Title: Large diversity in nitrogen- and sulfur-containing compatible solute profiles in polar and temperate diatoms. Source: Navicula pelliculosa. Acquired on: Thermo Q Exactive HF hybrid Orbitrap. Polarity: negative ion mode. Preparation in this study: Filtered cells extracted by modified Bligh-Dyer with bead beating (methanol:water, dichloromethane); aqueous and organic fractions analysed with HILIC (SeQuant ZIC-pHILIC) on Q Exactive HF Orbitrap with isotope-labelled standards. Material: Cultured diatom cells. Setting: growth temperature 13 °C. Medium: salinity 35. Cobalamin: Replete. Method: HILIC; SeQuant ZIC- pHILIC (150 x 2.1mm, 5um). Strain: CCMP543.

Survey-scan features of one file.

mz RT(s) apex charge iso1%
107.035 590 2.8e6 - -
83.024 590 2.1e6 - -
109.040 590 2.1e6 - -
132.056 590 1.7e6 - -
145.051 590 1.4e6 - -
91.029 590 1.3e6 - -
92.024 590 1.1e6 - -
65.013 590 1.1e6 - -
163.062 590 7.8e5 - -
134.035 590 7.7e5 - -
136.051 590 7.5e5 - -
60.983 591 1.0e6 - -
166.054 599 7.7e5 - -
172.957 600 1.1e6 - -
116.927 601 1.7e6 - -
145.051 601 8.1e5 - -
60.983 603 1.2e6 - -
61.987 606 2.4e6 - -
115.003 607 1.9e6 - -
61.000 607 1.2e6 - -
101.023 608 2.0e6 - -
60.983 612 1.3e6 - -
245.043 615 3.6e7 1 7
455.118 615 1.6e6 1 20
71.013 615 1.2e6 - -
119.034 618 2.3e6 - -
272.063 618 1.6e6 1 8
247.041 619 4.4e6 1 7
61.001 619 1.3e6 - -
101.023 620 3.9e6 1 6
209.066 620 3.6e6 1 8
89.023 623 1.2e6 - -
419.141 624 8.5e5 - -
106.040 627 5.9e6 1 6
273.121 628 2.0e6 1 11
253.093 629 2.0e6 1 12
208.934 638 7.6e5 - -
61.000 640 1.1e6 - -
173.957 640 8.1e5 - -
76.969 641 2.7e6 - -
95.979 641 1.1e6 - -
172.957 642 7.2e6 - -
154.947 642 3.5e6 - -
232.925 642 1.0e6 - -
94.979 643 1.9e7 - -
60.983 646 1.1e6 - -
60.983 650 1.3e6 - -
194.905 652 8.9e5 - -
121.028 652 2.1e6 - -
165.019 653 5.8e6 1 9
61.987 653 2.6e6 - -
148.051 653 7.6e5 - -
116.927 656 1.8e6 - -
106.040 657 6.9e6 - -
145.051 657 1.1e6 - -
61.001 664 1.1e6 - -
88.039 664 7.7e5 - -
247.059 668 6.0e6 1 8
274.078 668 1.9e6 1 11
233.064 668 1.7e6 1 9
211.082 669 7.6e7 1 7
193.071 669 1.5e6 1 9
61.000 671 1.3e6 - -
145.051 671 7.4e5 - -
423.173 672 1.4e6 1 20
213.086 672 9.5e5 - -
445.155 672 9.2e5 - -
60.008 673 1.6e6 - -
65.013 674 1.1e6 - -
60.983 676 1.1e6 - -
343.136 679 1.5e6 1 15
61.001 679 1.3e6 - -
60.869 680 7.6e5 - -
61.115 681 7.8e5 - -
357.152 682 4.6e6 1 12
131.045 682 1.7e6 1 5
145.061 684 1.0e7 1 5
167.043 684 8.3e5 - -
127.050 685 9.4e5 - -
60.983 688 1.3e6 - -
106.040 689 9.1e6 1 5
107.035 689 2.7e6 - -
109.040 689 2.3e6 - -
132.056 689 1.8e6 - -
91.029 689 1.4e6 - -
145.051 689 1.2e6 - -
120.056 689 8.4e5 - -
83.024 690 1.8e6 - -
65.013 690 8.2e5 - -
68.013 690 7.7e5 - -
60.983 691 9.4e5 - -
171.006 692 1.9e6 - -
188.056 692 1.1e6 - -
318.096 693 1.6e6 1 9
60.983 698 1.1e6 - -
172.957 699 2.4e6 - -
154.947 699 1.2e6 - -
61.000 701 1.1e6 - -
104.034 701 7.7e5 - -
346.056 702 1.6e6 - -
60.983 708 1.2e6 - -
248.973 709 3.8e7 - -
211.082 709 3.6e6 - -
61.001 709 9.0e5 - -
146.045 711 4.1e7 1 5
128.034 711 6.1e6 1 6
102.055 711 5.2e6 1 6
317.055 711 4.5e6 1 9
315.081 711 1.9e6 - -
488.163 711 9.2e5 1 19
106.040 712 6.1e6 - -
337.063 713 7.5e5 - -
329.031 716 8.8e5 - -
168.027 717 1.2e6 - -
106.040 720 1.0e7 - -
107.035 720 2.9e6 - -
109.040 720 2.7e6 - -
83.024 720 2.6e6 - -
132.056 720 1.7e6 - -
91.029 720 1.5e6 - -
145.051 720 1.3e6 - -
65.013 720 1.1e6 - -
92.024 720 1.1e6 - -
68.013 720 1.1e6 - -
136.051 720 9.3e5 - -
82.040 720 8.5e5 - -
148.051 720 8.5e5 - -
82.029 720 7.4e5 - -
132.029 723 1.1e7 1 5
61.000 723 1.2e6 - -
88.039 723 1.2e6 - -
154.011 725 7.7e5 - -
60.983 728 1.4e6 - -
147.029 732 1.2e6 - -
60.983 732 1.0e6 - -
193.071 734 4.4e6 - -
121.043 734 2.0e6 - -
117.018 734 1.4e6 - -
171.015 734 8.0e5 - -
145.013 736 1.4e6 - -
61.000 736 1.2e6 - -
172.957 739 1.2e6 - -
60.008 742 1.7e6 - -
60.983 742 1.3e6 - -
145.051 742 8.4e5 - -
83.024 742 1.4e6 - -
60.983 750 7.6e5 - -
60.983 752 1.4e6 - -
145.051 754 1.1e6 - -
165.019 756 1.4e6 1 11
90.970 757 1.6e6 - -
106.040 760 1.0e7 - -
107.035 760 3.6e6 - -
83.024 760 3.4e6 - -
109.040 760 3.2e6 - -
132.056 760 1.8e6 - -
91.029 760 1.7e6 - -
65.013 760 1.6e6 - -
145.051 760 1.6e6 - -
92.024 760 1.2e6 - -
68.013 760 1.1e6 - -
136.051 760 1.0e6 - -
148.051 760 9.1e5 - -
82.029 760 8.9e5 - -
163.062 760 8.5e5 - -
82.040 760 8.0e5 - -
122.035 760 7.7e5 - -
261.073 763 9.3e5 - -
60.983 766 1.2e6 - -
133.013 767 4.8e6 1 5
61.001 769 1.1e6 - -
106.040 772 8.1e6 - -
105.045 772 8.2e5 - -
61.000 777 1.2e6 - -
145.051 778 9.9e5 - -
107.035 779 2.2e6 - -
83.024 779 1.8e6 - -
91.029 779 1.2e6 - -
65.013 779 1.2e6 - -
92.024 779 7.5e5 - -
60.983 784 1.3e6 - -
92.024 786 7.7e5 - -
259.023 787 1.0e6 - -
61.001 791 8.4e5 - -
132.056 795 1.7e6 1 9
241.012 795 9.2e5 - -
145.051 797 1.0e6 - -
212.075 798 3.9e7 1 11
301.163 798 1.3e7 1 11
323.145 799 7.5e5 1 18
61.001 806 1.1e6 - -
149.008 808 1.2e6 - -
109.040 809 1.9e6 - -
83.024 809 1.8e6 - -
116.927 809 1.3e6 - -
65.013 809 1.2e6 - -
91.029 809 1.1e6 - -
68.013 809 7.7e5 - -
92.024 809 7.4e5 - -
174.937 812 1.3e6 - -
106.040 813 8.4e6 - -
107.035 813 2.8e6 - -
132.056 813 1.7e6 - -
105.045 813 8.3e5 - -
131.035 813 7.7e5 - -
134.035 813 7.6e5 - -
61.000 814 1.4e6 - -
140.976 816 1.5e6 - -
95.983 816 9.8e5 - -
60.869 817 7.8e5 - -
60.992 821 7.3e8 1 2
96.713 822 1.2e6 - -
216.909 824 3.5e6 - -
176.916 824 2.8e6 - -
97.958 825 1.2e7 - -
79.956 825 6.4e6 - -
195.927 825 3.8e6 - -
176.997 825 1.7e6 - -
292.895 825 1.3e6 - -
96.959 826 1.5e9 1 0
194.927 826 2.5e8 1 0
97.205 826 1.8e6 - -
96.713 826 1.8e6 - -
60.983 827 1.4e6 - -
330.842 828 1.8e6 - -
61.000 830 1.2e6 - -
96.713 832 1.2e6 - -
61.996 833 1.1e6 - -
106.040 834 8.1e6 - -
176.997 834 1.2e6 - -
60.869 835 8.1e5 - -
83.024 836 1.2e6 - -
107.035 837 2.5e6 - -
145.051 837 9.7e5 - -
60.983 838 1.3e6 - -
65.013 842 1.2e6 - -
118.941 842 1.1e6 - -
60.983 844 1.3e6 - -
88.987 847 3.1e6 - -
61.001 847 1.2e6 - -
109.040 850 2.3e6 - -
65.013 850 1.3e6 - -
148.051 850 8.2e5 - -
191.019 855 2.9e6 - -
88.987 855 2.9e6 - -
83.024 855 2.1e6 - -
60.984 855 1.2e6 - -
106.040 865 1.3e7 1 4
107.035 865 4.1e6 - -
109.040 865 3.3e6 1 5
132.056 865 2.1e6 - -
145.051 865 1.8e6 - -
91.029 865 1.8e6 - -
65.013 865 1.6e6 - -
136.051 865 1.2e6 - -
68.013 865 1.2e6 - -
148.051 865 1.2e6 - -
92.024 865 1.2e6 - -
163.062 865 1.1e6 - -
121.051 865 1.1e6 - -
131.035 865 1.1e6 - -
105.045 865 9.9e5 - -
66.009 865 9.7e5 - -
130.040 865 9.0e5 - -
120.056 865 8.9e5 - -
134.035 865 8.9e5 - -
157.051 865 8.0e5 - -
118.040 865 7.5e5 - -
60.983 869 1.1e6 - -
116.928 871 1.5e6 - -
61.000 872 1.3e6 - -
62.996 872 8.0e6 - -
83.024 875 2.4e6 - -
109.040 875 2.3e6 - -
148.051 875 8.9e5 - -
94.980 876 3.1e6 - -
65.013 876 9.5e5 - -
239.871 878 1.2e6 - -
238.870 879 1.9e6 - -
234.872 879 1.9e6 - -
162.893 879 1.1e6 - -
242.873 879 1.0e6 - -
240.871 880 3.0e6 - -
237.871 880 1.9e6 - -
236.871 880 1.1e6 - -
60.983 886 1.2e6 - -
61.001 889 1.2e6 - -
90.970 892 1.4e6 - -
106.040 893 6.8e6 - -
107.035 893 2.2e6 - -
80.964 893 7.4e5 - -
61.115 895 8.0e5 - -
116.927 899 1.8e6 - -
96.959 901 1.7e8 - -
98.955 901 7.1e6 - -
216.909 901 1.3e6 - -
97.958 901 1.2e6 - -
98.963 901 1.1e6 - -
194.927 901 1.1e6 - -
107.035 902 4.3e6 - -
109.040 902 3.4e6 - -
145.051 902 1.8e6 - -
121.051 902 1.2e6 - -
148.051 902 1.1e6 - -
130.040 902 1.0e6 - -
163.062 902 1.0e6 - -
136.051 902 1.0e6 - -
131.035 902 9.2e5 - -
68.013 902 8.9e5 - -
134.035 902 8.0e5 - -
122.035 903 9.1e5 - -
90.970 912 1.6e6 - -
82.029 912 8.3e5 - -
96.959 914 8.2e7 - -
98.955 914 3.3e6 - -
216.909 914 1.2e6 - -
60.983 915 1.1e6 - -
106.040 917 1.3e7 1 5
107.035 917 4.9e6 - -
109.040 917 3.4e6 - -
83.024 917 2.9e6 - -
132.056 917 2.4e6 1 10
91.029 917 2.1e6 - -
145.051 917 1.9e6 - -
68.013 917 1.3e6 - -
136.051 917 1.2e6 - -
65.013 917 1.2e6 - -
134.035 917 1.1e6 - -
148.051 917 1.1e6 - -
122.035 917 1.0e6 - -
120.056 917 1.0e6 - -
82.029 917 8.0e5 - -
171.067 917 7.8e5 - -
60.869 918 7.8e5 - -
194.905 924 7.5e5 - -
116.927 926 2.2e6 - -
61.000 926 1.3e6 - -
90.970 927 1.6e6 - -
116.927 928 2.1e6 - -
94.979 929 2.7e6 - -
109.040 931 2.6e6 - -
65.013 931 1.2e6 - -
60.983 935 1.3e6 - -
109.040 936 2.3e6 - -
90.970 938 1.7e6 - -
209.009 942 8.8e5 - -
106.040 945 1.2e7 - -
109.040 945 3.6e6 - -
83.024 945 3.2e6 - -
145.051 945 2.3e6 - -
132.056 945 2.3e6 - -
131.035 945 1.3e6 - -
136.051 945 1.3e6 - -
148.051 945 1.2e6 - -
122.035 945 1.2e6 - -
163.062 945 1.2e6 - -
120.056 945 1.2e6 - -
92.024 945 1.2e6 - -
121.051 945 1.0e6 - -
134.035 945 1.0e6 - -
130.040 945 9.9e5 - -
118.040 945 9.9e5 - -
171.067 945 8.9e5 - -
175.062 945 8.7e5 - -
157.051 945 8.3e5 - -
150.066 945 7.8e5 - -
60.983 949 1.2e6 - -
65.013 949 1.1e6 - -
61.001 950 1.1e6 - -
61.000 951 8.6e5 - -
109.040 952 2.8e6 - -
68.013 952 1.0e6 - -
66.009 953 7.6e5 - -
60.983 954 1.3e6 - -
131.035 955 1.2e6 - -
120.056 955 8.9e5 - -
118.040 955 7.8e5 - -
132.056 956 2.0e6 - -
90.970 956 1.7e6 - -
94.979 957 2.4e6 - -
145.051 968 1.4e6 - -
94.979 968 2.4e6 - -
90.970 968 1.7e6 - -
65.013 968 1.1e6 - -
94.979 973 2.4e6 - -
60.869 976 7.7e5 - -
61.001 979 1.3e6 - -
107.035 980 4.1e6 - -
109.040 980 2.7e6 1 8
145.051 980 1.8e6 - -
122.035 980 1.1e6 - -
148.051 980 1.0e6 - -
105.045 980 1.0e6 - -
118.040 980 9.8e5 - -
136.051 980 9.5e5 - -
134.035 980 9.4e5 - -
157.051 980 7.7e5 - -
65.013 986 9.0e5 - -
90.970 995 1.8e6 - -
106.040 998 8.7e6 - -
